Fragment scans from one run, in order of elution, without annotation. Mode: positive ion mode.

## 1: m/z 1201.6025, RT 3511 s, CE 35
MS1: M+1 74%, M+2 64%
1104.9845	999
1067.7196	306

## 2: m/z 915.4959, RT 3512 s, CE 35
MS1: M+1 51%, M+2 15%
764.9805	999
695.5753	813
455.4587	652
744.8842	537
562.2841	296
747.5455	248
829.3955	236
855.4423	185

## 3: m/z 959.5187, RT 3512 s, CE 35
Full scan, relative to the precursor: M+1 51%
942.4547	999
617.2867	986
910.8289	776
641.0745	731
289.6901	664
440.0127	463
872.2657	392

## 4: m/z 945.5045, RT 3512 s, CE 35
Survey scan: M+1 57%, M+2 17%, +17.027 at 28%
457.2559	999
615.3677	881
439.2870	689
421.4243	539
597.3370	484
892.0291	249
467.7361	232
789.8900	211
633.3530	183
814.5748	144
747.1521	134
571.6666	115
899.7432	114
579.6197	101
329.1666	87
769.3398	78
439.9176	67
798.8214	57

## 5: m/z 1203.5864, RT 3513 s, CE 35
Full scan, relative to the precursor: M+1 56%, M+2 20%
1148.2988	999
1039.5881	879

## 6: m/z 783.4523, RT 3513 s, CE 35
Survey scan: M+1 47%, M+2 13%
764.7349	999
597.2350	898
724.3724	447
560.2494	396
410.7770	283
704.1042	270
421.4539	231
289.2182	192
658.3214	180
732.2890	179
438.1904	141

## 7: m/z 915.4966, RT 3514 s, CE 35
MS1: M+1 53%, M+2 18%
786.5337	999
709.6043	852
795.2598	726
639.2291	690
787.2517	668
561.2633	606
623.3066	431
739.7259	274
385.1062	240
454.3251	222

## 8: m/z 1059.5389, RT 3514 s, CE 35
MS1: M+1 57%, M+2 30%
877.4127	999
885.1339	894
427.0283	887
897.2588	649
1016.4017	510
715.5998	357
818.9238	211

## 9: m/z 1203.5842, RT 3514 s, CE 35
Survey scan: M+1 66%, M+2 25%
1079.0963	999
1147.4163	319
781.2643	309
1175.8041	262
1023.8392	224
930.4595	148

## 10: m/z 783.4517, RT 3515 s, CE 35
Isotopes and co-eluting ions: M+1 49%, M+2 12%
475.2161	999
709.6484	983
557.6352	739
597.4001	386
682.6788	348
465.4481	268
719.2141	200
562.7699	197
632.5739	178
296.0656	167
653.9870	131
350.1998	87

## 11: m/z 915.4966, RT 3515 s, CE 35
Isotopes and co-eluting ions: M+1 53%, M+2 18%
882.4721	999
461.2430	857
866.0674	789
898.5635	703
670.4781	468
756.6573	399
853.4898	347
423.2650	260
800.0727	154
385.4423	141
858.0464	118

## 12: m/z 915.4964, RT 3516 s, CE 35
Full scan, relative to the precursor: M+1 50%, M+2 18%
897.3050	999
709.4841	935
439.3215	619
726.3565	553
587.2132	463
813.5272	457
764.8930	419
859.3287	174
379.0325	173
652.3619	144
518.9663	143

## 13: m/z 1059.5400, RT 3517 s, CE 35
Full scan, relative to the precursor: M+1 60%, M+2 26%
1037.7416	999
1023.1305	157
682.9668	99
415.4604	75

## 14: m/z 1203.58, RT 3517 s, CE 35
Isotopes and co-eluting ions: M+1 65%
1179.0590	999
595.4105	984
1141.8530	970
1098.7466	458
1065.6418	390
1167.5186	286
884.0219	260
1093.5463	260
625.9779	115
829.5789	110
1063.3595	94

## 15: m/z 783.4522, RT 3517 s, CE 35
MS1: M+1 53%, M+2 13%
230.9171	999
618.5324	541
456.9883	400
325.0978	400
555.4324	395
439.5381	395
293.3592	282
715.9517	230
739.7966	182
735.7352	173
689.0866	162
766.6063	162
615.4911	152
753.8176	101

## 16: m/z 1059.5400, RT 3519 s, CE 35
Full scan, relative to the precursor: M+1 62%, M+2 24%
349.2132	999
734.2200	678
621.1476	644
472.7088	403

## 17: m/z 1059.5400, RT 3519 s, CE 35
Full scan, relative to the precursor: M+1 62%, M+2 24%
1028.4044	999
997.3450	837
580.9984	157
1041.3739	138
496.4898	102
790.4246	60

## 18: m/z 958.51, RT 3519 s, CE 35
940.1065	999
594.9827	620
427.2183	539
651.7502	490
614.1099	482
496.1503	299
419.0212	242
926.5458	184

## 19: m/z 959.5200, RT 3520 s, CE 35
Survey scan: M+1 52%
913.2508	999
900.4882	618
942.9058	511
813.0706	379
398.4258	276
457.1721	230
722.3325	222
634.1136	205

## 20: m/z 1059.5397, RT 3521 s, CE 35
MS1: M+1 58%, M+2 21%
804.8788	999
816.2645	964
1029.5483	557
458.5258	412
611.5011	327
997.7279	257
1027.4949	234

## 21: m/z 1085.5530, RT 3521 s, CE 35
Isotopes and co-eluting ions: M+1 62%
1000.2302	999
1057.8865	518
891.5750	337
923.8297	169
918.5918	137

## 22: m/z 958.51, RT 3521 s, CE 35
677.5416	999
800.2968	813
922.3323	795
813.0489	610
751.3542	501
634.6689	454
580.1774	317
926.5124	251
437.9616	195

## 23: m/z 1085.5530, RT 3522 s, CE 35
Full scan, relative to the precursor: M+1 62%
1044.1658	999
986.7931	891
998.9690	638
522.0453	266
1049.6121	175
617.0853	79

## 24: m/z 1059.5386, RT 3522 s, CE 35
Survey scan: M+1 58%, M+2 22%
936.2299	999
547.7968	514
476.7635	477
404.2523	365

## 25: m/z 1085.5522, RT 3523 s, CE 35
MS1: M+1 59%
928.3098	999
1025.9761	328
620.1351	260

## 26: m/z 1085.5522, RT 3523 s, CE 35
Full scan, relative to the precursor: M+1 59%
1068.4104	999
528.7772	922
871.7214	460
733.8561	390
492.1699	381
993.2495	202

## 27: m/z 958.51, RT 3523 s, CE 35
808.8798	999
827.5587	872
596.0450	747
424.8686	495
843.4731	406
913.2427	261
916.3511	208
485.4754	174

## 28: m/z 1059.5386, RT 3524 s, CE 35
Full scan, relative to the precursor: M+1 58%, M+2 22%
987.5931	999
789.2372	623
371.2315	615
334.6923	296
1026.4282	162

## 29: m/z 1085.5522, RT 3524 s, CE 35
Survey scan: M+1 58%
1011.6160	999

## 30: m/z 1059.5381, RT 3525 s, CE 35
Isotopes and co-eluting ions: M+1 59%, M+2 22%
867.1899	999
999.0430	854
998.1428	685
1043.7208	645
401.7254	461
601.1395	410
487.3314	201
759.4630	182
917.7479	148

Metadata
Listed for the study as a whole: food metagenome, blank sample
Acquired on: LTQ-FT (Thermo Fisher Scientific)
Sample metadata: organism: food metagenome; food: Tofu
Study: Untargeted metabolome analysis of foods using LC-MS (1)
